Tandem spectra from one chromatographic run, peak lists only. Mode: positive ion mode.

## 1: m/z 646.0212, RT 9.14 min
strong (>30%): 173.1538 255.2318 313.2728 337.1023 411.3596 642.4559 643.4875 644.1415 644.4730
medium (5-30%): 115.1091 117.0910 141.1098 231.2008 233.1689 283.2629 309.2827 365.2585 396.7664 412.3581 413.3728 561.4064 561.4652 637.4435 638.4536 641.9620 642.8337 642.9944 643.4500

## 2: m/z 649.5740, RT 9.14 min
strong (>30%): 337.1043
medium (5-30%): 115.1126 173.1507 233.1789 255.2309 283.2644 338.1086 339.1072 637.4315 641.5005 645.9536 646.4578 646.5892 646.9514 647.4587
weak (<5%): 117.0912 141.1138 174.1586 267.2303 284.2653 335.2166 365.1559 503.3136 637.9362 638.4431 640.4162 646.1500 647.9525

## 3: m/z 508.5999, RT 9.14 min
strong (>30%): 102.0881 105.0320 125.0956 133.1033 141.1280 183.0994 220.1883 256.2585 264.2701 268.1574 268.2649 284.2905 289.2787 329.3030 337.1018 354.3253 383.8315 421.3260 431.2647 463.3196 466.4062 475.3763 490.4568 491.4470 505.3749 506.2783 506.3870 506.6139

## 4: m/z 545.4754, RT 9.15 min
strong (>30%): 95.0867 99.0435 137.1318 159.1160 206.1570 209.1167 240.1656 253.1677 261.1471 267.1817 287.1590 287.2332 337.1045 345.3223 429.4129 435.3873 440.3718 502.7504 508.4297 543.3900
medium (5-30%): 97.0648 123.1154 154.0949 191.1005 195.0956 258.0824 285.2148 510.4460

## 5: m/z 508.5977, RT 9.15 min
strong (>30%): 88.0725 99.0791 102.0921 112.0515 129.9816 161.0959 189.1238 197.1227 205.0879 227.1255 243.1390 256.2655 257.2665 258.2773 264.2614 268.2658 269.3180 271.2629 284.2982 323.2872 327.1994 338.1000 358.0518 465.3893 467.4204 491.4531 502.1442 505.3965

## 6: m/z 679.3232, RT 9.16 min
strong (>30%): 337.1061 365.1348 366.1386
medium (5-30%): 283.2640 338.1046 677.4843
weak (<5%): 142.1147 152.1217 177.1516 192.1381 211.0360 329.1011 329.2887 340.9321 356.7850 367.0659 367.1392 383.1444 393.2022 439.2038 640.4374 640.9515 645.4783 661.4224 663.4537 663.5831 664.4504 677.6213

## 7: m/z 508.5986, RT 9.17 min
strong (>30%): 107.0878 111.0811 116.1053 117.0649 134.1053 135.0071 167.1066 206.1226 211.1744 219.1038 231.1281 236.2252 245.2173 250.2244 255.2661 256.2592 257.2702 282.2806 283.1690 283.1967 299.2342 314.1608 327.3501 381.3190 465.3717 491.4721 494.4511 505.3805

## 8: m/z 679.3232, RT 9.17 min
strong (>30%): 337.1034 365.1349
medium (5-30%): 283.2605 338.1087 366.1404 663.4493 677.5063
weak (<5%): 149.1299 165.1231 219.1891 226.9575 232.1752 271.1710 276.2367 284.2671 297.1740 309.2655 322.1903 363.1599 367.1402 383.1377 411.3538 439.2008 495.2601 655.9427 676.4713 676.5342 676.6062

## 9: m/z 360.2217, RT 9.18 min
strong (>30%): 105.0330 163.0758
medium (5-30%): 164.0784
weak (<5%): 106.0359 164.1104 209.1136 223.0891 330.7115

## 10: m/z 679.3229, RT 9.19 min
strong (>30%): 337.1042 365.1353
medium (5-30%): 338.1076 366.1395
weak (<5%): 141.1103 204.0923 279.2316 283.2599 339.1051 367.1189 367.1437 377.2366 640.4366 675.4808 676.6047 677.4810

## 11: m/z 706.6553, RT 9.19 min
strong (>30%): 365.1345 366.1373
medium (5-30%): 271.1887 447.2880
weak (<5%): 101.0640 117.0886 125.0555 133.1492 174.1605 214.1523 225.0565 233.0122 241.1309 253.1853 254.1778 255.1890 261.0646 273.1998 367.1414 397.3776 539.4778 584.4660 703.5276 703.6330 704.0419 704.5196 704.6401 704.7167

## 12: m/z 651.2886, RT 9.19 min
strong (>30%): 337.1044
medium (5-30%): 105.0707 141.1100 323.2918 338.1077 339.1149 371.2431 631.5184 648.4291 648.5398 648.9333
weak (<5%): 115.1112 139.1133 143.0881 173.0654 175.1327 231.1902 233.1754 256.2265 282.2540 283.2668 321.2453 324.2984 325.2784 333.2967 361.2353 365.1494 615.4799

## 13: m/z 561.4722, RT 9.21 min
strong (>30%): 255.2326 262.2512 269.2462 324.3016 337.0965 479.3764 523.4763 544.5068 546.5204 559.4040 559.4341
medium (5-30%): 95.0789 117.0940 173.1466 185.1133 193.1222 228.2025 229.1285 243.2108 244.2160 253.2088 270.2462 279.1560 281.2662 291.2843 523.4329 543.4848 545.5095

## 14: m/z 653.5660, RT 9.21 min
strong (>30%): 337.1052 338.1089
medium (5-30%): 165.0926 231.1935 233.1735 283.2763 313.2056 339.1100 347.2863 361.2360 371.2408 379.2515 515.4326 651.5275
weak (<5%): 115.1099 145.0739 151.1032 156.0751 169.1952 199.0928 214.1553 231.1404 241.2051 297.2805 299.2413 306.9013 311.2287 591.4742

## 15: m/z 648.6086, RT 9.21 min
strong (>30%): 337.1042
medium (5-30%): 109.0640 115.1134 117.0889 175.1318 233.1714 323.2991 324.2939 338.1032 379.2294 631.5151 646.4717 646.4870 646.5502 646.5979
weak (<5%): 97.0657 109.1002 141.1136 160.1258 166.1289 265.1801 333.3275 570.1608 614.9228 632.5123 640.0038 645.4727 646.9490

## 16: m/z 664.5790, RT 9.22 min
strong (>30%): 117.0916 141.1134 160.1419 173.1554 193.1923 199.1647 210.1588 269.2452 269.7172 271.1898 279.2284 285.2080 299.2379 305.2386 356.7742 365.1218 415.3196 655.9943 656.1708 656.4982 657.0016 658.4776 659.8053 661.4694 661.5258 661.8359 662.1721 662.4957

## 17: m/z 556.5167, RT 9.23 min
strong (>30%): 521.4189 522.4241
medium (5-30%): 111.0819 119.0872 121.1027 147.1117 163.1134 191.1085 193.1190 209.1155 210.1240 215.1490 217.1509 221.1274 227.1301 264.2514 267.0871 269.2467 269.2818 271.1873 277.9180 297.2392 301.7813 313.2769 395.3851 523.4359 539.4238 554.4267

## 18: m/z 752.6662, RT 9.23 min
strong (>30%): 227.2004 750.6505
medium (5-30%): 115.0728 121.1058 131.0695 151.1104 187.1138 228.2029 229.2184 269.2415 283.2598 288.1772 311.2934 337.0987 349.1381 349.2830 356.7771 394.7804 419.3324 423.4139 431.2933 567.6183 629.4687 669.4744 706.8747 749.5473 749.6527 750.5488

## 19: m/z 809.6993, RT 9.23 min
strong (>30%): 115.1144 173.1506 175.1340 283.2628 284.2693 365.1324 806.6777 807.5682
medium (5-30%): 172.1223 174.1578 207.1343 228.2018 231.1950 237.8936 323.3119 337.0987 353.2592 366.1353 371.2616 393.3437 453.2910 499.3698 562.5327 573.4457 806.5723 806.9182 807.2753 808.0930

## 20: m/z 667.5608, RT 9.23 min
strong (>30%): 655.9935 664.5081 665.0097 665.5085 666.0110
medium (5-30%): 109.0639 115.1096 117.0907 173.1517 175.1379 219.8578 269.7209 295.1837 298.7354 299.2548 301.2186 311.2215 325.1952 347.2686 351.1137 365.1358 387.2661 447.3015 473.8643 627.4649 656.4922 663.5528 665.1248

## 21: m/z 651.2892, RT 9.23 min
strong (>30%): 337.1040
medium (5-30%): 323.2932 338.1069 339.1056 371.2435 648.4869 649.5463
weak (<5%): 109.0639 127.1498 141.1123 193.1562 209.1912 233.1700 300.2152 319.1887 325.2898 343.2301 361.2456 372.2286 379.2450 631.5184 633.5609 647.4597 648.5404 648.9358 649.4207 649.4930 649.5287

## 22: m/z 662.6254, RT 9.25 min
strong (>30%): 115.1107 173.1524 175.1333 231.1938 233.1731 269.7186 271.1892 289.2365 298.7364 403.2665 405.3161 463.3559 655.9918
medium (5-30%): 117.0912 232.1937 241.2000 243.1771 251.1788 272.1974 301.2220 327.7605 328.2613 347.2770 356.7809 482.3705 656.4992 656.9991 657.5015

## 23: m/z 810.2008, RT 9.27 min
strong (>30%): 115.1108 117.0898 173.1541 283.2642 365.1357 808.5756 808.6797
medium (5-30%): 78.1067 95.0710 101.0987 231.1944 233.1755 250.2009 337.1003 366.1362 499.3457 500.3629 501.3552 795.5554 801.1031 806.6420 806.8345 807.5576 807.6030 807.6703 808.0364 808.5359 808.6250

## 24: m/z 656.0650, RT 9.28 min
strong (>30%): 115.1107 117.0913 173.1528 231.1943 233.1748 269.7180 298.7378 338.1088 356.7812 411.3602 654.5114
medium (5-30%): 174.1570 175.1319 214.1549 232.1998 241.1987 270.2196 289.2386 291.2121 299.2409 327.7594 330.2351 337.1031 412.3638 414.8227 652.5115 653.4829 653.5206

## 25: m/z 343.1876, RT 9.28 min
strong (>30%): 105.0330 163.0758
medium (5-30%): 106.0378 107.0425 117.0972 135.0417 164.0779 189.1290 240.2330 264.1996 283.0226 291.2432 301.0804 309.2035 311.2218 319.0677 325.2001 341.3967

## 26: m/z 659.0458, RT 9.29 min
strong (>30%): 115.1113 173.1525 175.1292 231.1931 327.7595 411.3636 655.9962 656.4963 656.9981 657.4949
medium (5-30%): 117.0908 233.1757 241.2028 243.1713 269.7179 270.2149 272.1965 289.2356 291.2218 298.7404 307.2548 308.2530 356.7861 361.2399 388.2751 401.2280 412.3629 429.2804

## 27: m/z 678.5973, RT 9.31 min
strong (>30%): 337.1051 365.1353
medium (5-30%): 338.1063 366.1383 674.9704 675.4783 675.9710 676.4808
weak (<5%): 173.1538 237.1522 279.1583 283.2635 297.1732 338.2242 367.1410 379.2416 676.6029 676.9739

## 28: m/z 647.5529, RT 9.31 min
strong (>30%): 337.1029 645.4633
medium (5-30%): 115.1094 117.0916 173.1535 174.1564 175.1325 231.1946 289.2296 321.2454 325.2742 333.1720 338.1037 349.2649 361.1954 365.1334 407.2986 525.3840 561.4489 600.4391 644.1450 644.4589 644.5731 644.9548 645.5586
weak (<5%): 119.0894 121.0678 408.2948

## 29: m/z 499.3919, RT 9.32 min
strong (>30%): 97.0843 123.1110 125.0593 143.0705 145.0762 153.1313 159.0682 161.0782 214.2310 255.2282 265.1801 277.2325 297.2773 323.3382 324.3299 342.6559 429.3323 465.4016 466.3931 479.4210 481.3515 483.4004 484.4123 485.4521 496.3828 497.4182
medium (5-30%): 479.3796

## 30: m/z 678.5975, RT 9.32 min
strong (>30%): 337.1033 365.1360
medium (5-30%): 338.1112 366.1395 674.9695 675.4777 676.4879
weak (<5%): 173.1541 199.1642 223.0952 231.1953 283.2619 284.2676 297.2788 367.1375 663.4666 670.0124 674.4899 675.3732 675.9728 676.6117

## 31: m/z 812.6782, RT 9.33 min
strong (>30%): 809.6125 810.1130 810.6166
medium (5-30%): 115.1115 117.0903 173.1530 174.1538 175.1319 231.1946 233.1782 284.2652 337.1044 365.1365 366.1395 499.3390 500.3470 646.5399 801.6136 808.6912 810.5424 811.0350 811.1186
weak (<5%): 283.2630 291.2164 330.7406 356.7773 387.2828 802.1038

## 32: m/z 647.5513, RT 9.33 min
strong (>30%): 337.1042
medium (5-30%): 115.1101 117.0887 173.1525 175.1303 231.1940 233.1741 251.1848 281.2481 289.2010 289.2374 291.2135 297.2394 333.2073 338.1065 349.2627 351.2071 465.3431 581.4275 605.4450 645.4619
weak (<5%): 108.0923 250.1522 283.2623 361.2292 407.3001 523.3891 609.4639

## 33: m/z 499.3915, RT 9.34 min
strong (>30%): 109.0993 125.0582 125.1334 143.0718 157.1207 161.0807 171.1352 177.1171 250.0232 262.1065 298.2779 323.3274 325.3244 366.1406 422.3755 463.3966 466.4019 482.3640 483.4071 484.3924 485.3546 496.3972 497.3817 497.4954
medium (5-30%): 465.3941

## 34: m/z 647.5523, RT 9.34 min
strong (>30%): 173.1539 337.1049
medium (5-30%): 115.0750 115.1110 117.0894 175.1315 231.1947 232.1753 233.1760 253.2151 255.2229 267.2335 281.2457 291.2103 295.2646 309.2817 321.2133 338.1087 349.2560 350.2625 359.7390 367.1343 407.3130 466.3352 503.3562 523.3942 644.5838 645.4666

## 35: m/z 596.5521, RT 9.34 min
strong (>30%): 295.1906
medium (5-30%): 98.0604 125.0960 159.1209 165.0874 167.1079 195.1018 196.1019 228.1964 237.1430 241.1679 246.0183 259.1645 265.1671 275.1573 277.1796 293.1741 296.1400 296.1935 411.3546 412.3580 564.4683 579.4802 581.4538 593.4370 593.5106 594.4612 594.5132

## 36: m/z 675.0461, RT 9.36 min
strong (>30%): 173.1536 255.2291 337.1029 365.1335 670.9622 671.4799
medium (5-30%): 133.0851 227.2010 231.1968 281.2448 283.2600 284.2712 305.2441 366.1425 379.2461 395.3638 411.3638 532.4050 656.0016 666.9560 667.4651 670.5147 671.9741 672.5023 672.5839 673.4974

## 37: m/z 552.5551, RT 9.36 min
strong (>30%): 262.2525 534.4882 535.4916
medium (5-30%): 107.0886 115.0559 121.1062 135.0835 135.1228 149.1325 159.1160 163.1146 165.0901 183.1030 233.2266 249.1491 263.2439 263.2532 272.2568 277.2194 313.1800 504.4770 505.4678 508.5449 511.3287 516.4783 537.5022 549.4598 550.5269

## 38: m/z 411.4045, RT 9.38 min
strong (>30%): 109.1035 409.3828
medium (5-30%): 97.1021 107.0530 107.0854 111.1211 117.9488 122.1049 133.1024 147.0782 147.1168 158.1044 159.1160 163.1441 177.1093 184.1208 203.1818 205.2048 231.2094 242.8509 259.2369 265.1900 269.2346 338.6964 369.0459 377.2691 398.3605 399.0712

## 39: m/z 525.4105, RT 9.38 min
strong (>30%): 103.0931 105.0342 115.1071 179.1793 193.1165 211.0217 256.2618 279.1197 281.2551 283.1821 285.2855 298.3033 299.2519 308.3838 325.3000 479.3951 487.3777 491.3847 493.4262 506.4652 507.5009 509.4106 522.2208 522.4492 522.5793 522.8810 523.4340 523.5760

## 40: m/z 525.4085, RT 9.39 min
strong (>30%): 270.2857 281.2437 479.3867 522.5635 523.5662
medium (5-30%): 95.0887 97.0629 100.0652 101.0582 102.0982 113.0599 127.0806 163.0810 177.1120 177.1649 227.1646 289.8813 325.2962 337.1117 414.7692 483.3783 493.4232 507.3959 511.8237 522.2084 522.4947 523.2455 523.3859

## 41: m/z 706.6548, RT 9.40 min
strong (>30%): 365.1360
medium (5-30%): 175.1316 261.1082 323.2957 324.2959 366.1415
weak (<5%): 109.1015 115.0730 117.0902 185.1285 233.0733 239.1531 309.1804 311.2938 344.2308 367.1378 400.3194 416.2850 669.4619 669.9538 689.5563 702.6181 703.4766 703.5435 703.8541 704.5112 704.6014 704.6538

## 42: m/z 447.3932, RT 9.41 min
strong (>30%): 149.0223 167.0339
medium (5-30%): 121.0299 150.0236 223.1101 307.1929
weak (<5%): 93.0311 131.0856 141.1632 159.1134 168.0308 232.9699 308.2021 341.3103 365.1460 381.1059 433.2117 433.2616 444.3346 445.3495

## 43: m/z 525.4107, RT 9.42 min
strong (>30%): 95.0498 99.0811 111.0854 153.1264 164.0774 193.1288 203.1703 211.1342 239.2421 243.1514 250.2482 259.0544 262.1228 281.2470 283.1750 283.2250 283.2639 337.1090 443.4146 462.4344 509.4061 510.3894 511.4590 522.4648 522.5547 522.5891 523.5574 523.6087

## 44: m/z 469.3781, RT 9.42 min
strong (>30%): 95.0847 99.0474 111.1168 142.1147 225.1700 240.1533 243.1917 329.1697 337.1113 382.1080 407.1789 423.3489 429.3388 467.2442

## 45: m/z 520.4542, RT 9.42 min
strong (>30%): 163.0751 323.2936
medium (5-30%): 94.0792 105.0334 106.0350 107.9621 135.1113 164.0774 172.1512 183.1776 189.0965 193.1150 194.1276 210.1444 219.1364 230.1983 250.2488 263.1631 267.1882 270.2703 283.2505 295.1726 324.2928 326.3044 365.1348 504.4822 505.4825 518.4164

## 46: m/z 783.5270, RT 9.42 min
strong (>30%): 337.1029
medium (5-30%): 107.9621 149.1033 177.0934 199.1518 225.1581 226.9458 243.9427 267.1654 291.1962 309.2731 334.7558 338.1036 411.3515 443.3393 469.3282 470.3309 479.3254 485.3165 515.3443 523.4310 669.4815 716.5507 730.5419 779.8318 780.2261 780.6089 781.5825

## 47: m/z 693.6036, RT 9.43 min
strong (>30%): 115.1114 117.0916 133.0825 139.0711 141.0902 173.1552 175.1288 219.1746 233.1735 255.2311 289.2586 309.2698 339.1428 359.9392 381.1081 521.4404 592.2144 619.1161 684.7325 685.0101 685.5229 686.0126 690.4913 690.5271 690.5743 691.0247 691.4906 691.5484

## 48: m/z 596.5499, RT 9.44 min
strong (>30%): 183.1011 295.1891
medium (5-30%): 111.0812 125.0599 125.0939 153.0917 165.0903 167.1091 184.0991 195.1024 209.1174 213.1119 259.1670 277.1808 278.1842 296.1942
weak (<5%): 109.0987 133.1024 139.1118 157.0535 235.1700 259.1247 269.0994 279.1947 279.2320 283.2605 293.1741 594.5166

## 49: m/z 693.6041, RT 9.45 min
strong (>30%): 115.1115 117.0902 173.1529 174.1532 175.1320 255.2292 269.7160 685.0154 685.5218 686.0179 687.9955 690.5302 690.6228 691.5107 691.5763
medium (5-30%): 99.0798 157.1208 231.1967 233.1753 256.2378 281.2453 297.2780 299.2792 309.2838 328.7513 381.1119 387.2649 685.4455

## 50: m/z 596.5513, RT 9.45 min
strong (>30%): 295.1909
medium (5-30%): 95.0867 107.0865 111.0833 133.1030 135.0858 139.0757 139.1133 149.0927 153.0918 164.0800 165.0888 167.1062 168.1107 183.1004 184.1057 195.1021 213.1129 214.1176 277.1785 278.1810 279.1915 293.1724 296.1974 297.2051 593.4586 593.5046 594.5237

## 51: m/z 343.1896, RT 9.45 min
strong (>30%): 105.0327 163.0746
medium (5-30%): 105.0729 106.0380 112.0915 133.0896 147.9620 164.0775 210.9869 223.1306 240.2334 279.1394 286.2096 289.1774 291.1944 293.2150 301.1361 310.2094 340.3855 341.2685

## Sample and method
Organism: Homo sapiens
MS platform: maXis
Sample: material: skin swab
Project: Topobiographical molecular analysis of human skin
